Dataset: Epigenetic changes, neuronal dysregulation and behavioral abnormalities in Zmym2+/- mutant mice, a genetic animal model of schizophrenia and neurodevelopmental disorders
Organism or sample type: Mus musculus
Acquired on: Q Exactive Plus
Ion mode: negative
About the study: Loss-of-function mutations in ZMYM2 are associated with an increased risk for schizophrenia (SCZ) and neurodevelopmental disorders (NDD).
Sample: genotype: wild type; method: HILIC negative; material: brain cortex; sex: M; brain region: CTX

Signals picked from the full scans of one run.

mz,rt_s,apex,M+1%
141.017,440,8.6e5,-
124.999,440,2.2e5,-
96.976,440,2.2e5,-
122.976,440,6.2e5,-
270.935,440,5.5e5,-
76.970,440,1.1e6,-
96.970,440,4.6e5,-
121.030,440,2.7e5,-
130.087,440,1.7e5,-
133.014,441,3.4e5,-
96.970,441,4.2e5,-
158.989,441,2.6e5,-
123.992,441,2.1e5,-
76.970,441,1.3e6,-
124.999,442,2.2e5,-
78.959,442,5.8e5,-
73.030,442,3.8e5,-
96.970,442,3.5e5,-
123.992,443,1.9e5,-
96.976,443,2.2e5,-
76.970,443,1.2e6,-
133.014,444,3.0e5,-
89.025,444,1.2e6,-
130.088,444,1.8e5,-
123.992,445,1.9e5,-
94.981,445,1.2e6,-
112.052,446,4.8e5,-
115.004,446,3.2e5,-
130.088,447,1.9e5,-
76.970,447,1.2e6,-
96.960,447,1.8e5,-
141.017,448,8.3e5,-
142.999,448,2.3e5,-
122.033,448,1.6e5,-
155.947,448,6.7e5,-
122.976,448,5.2e5,-
346.057,449,4.0e5,-
166.023,449,1.4e5,-
76.970,449,1.3e6,-
165.020,449,1.5e6,-
124.999,449,2.1e5,-
89.025,450,1.3e6,-
96.970,450,3.9e5,5
135.045,450,1.3e5,-
96.960,451,1.7e5,-
96.976,451,2.0e5,-
112.052,452,4.6e5,-
130.087,452,1.7e5,-
76.970,453,1.3e6,-
78.959,453,3.7e5,-
73.030,453,3.6e5,-
124.999,453,1.8e5,5
155.947,454,7.3e5,-
96.970,454,4.2e5,-
141.017,454,7.9e5,-
78.959,454,4.1e5,-
122.976,455,5.2e5,-
124.999,455,1.9e5,-
112.052,455,4.6e5,-
130.088,455,1.7e5,-
123.992,455,1.9e5,-
96.960,455,1.5e5,-
96.976,456,2.1e5,-
78.959,456,4.3e5,-
122.976,456,5.5e5,-
96.970,456,4.6e5,-
121.030,456,4.0e5,-
76.970,457,1.3e6,-
94.981,457,1.3e6,-
73.030,458,3.5e5,-
305.069,458,7.2e5,26
272.089,458,2.1e5,13
176.047,458,2.0e5,-
306.077,458,1.3e5,-
304.062,458,1.3e5,-
141.017,459,7.4e5,-
649.103,459,2.7e5,30
611.148,459,1.0e6,25
96.960,459,1.4e5,-
130.088,459,1.9e5,-
96.976,459,2.1e5,-
124.999,460,1.7e5,6
78.959,460,4.4e5,-
96.960,460,1.4e5,-
112.052,461,5.1e5,-
141.017,461,7.5e5,-
122.976,461,5.4e5,-
96.970,462,4.9e5,-
122.976,463,5.5e5,-
96.960,463,1.3e5,-
96.976,463,2.1e5,-
76.970,464,1.2e6,-
112.052,464,4.9e5,-
89.025,464,1.2e6,-
94.981,464,1.2e6,-
122.976,465,5.6e5,-
78.959,465,4.3e5,-
173.958,465,1.1e6,-
168.963,465,1.6e5,-
124.999,465,1.4e5,-
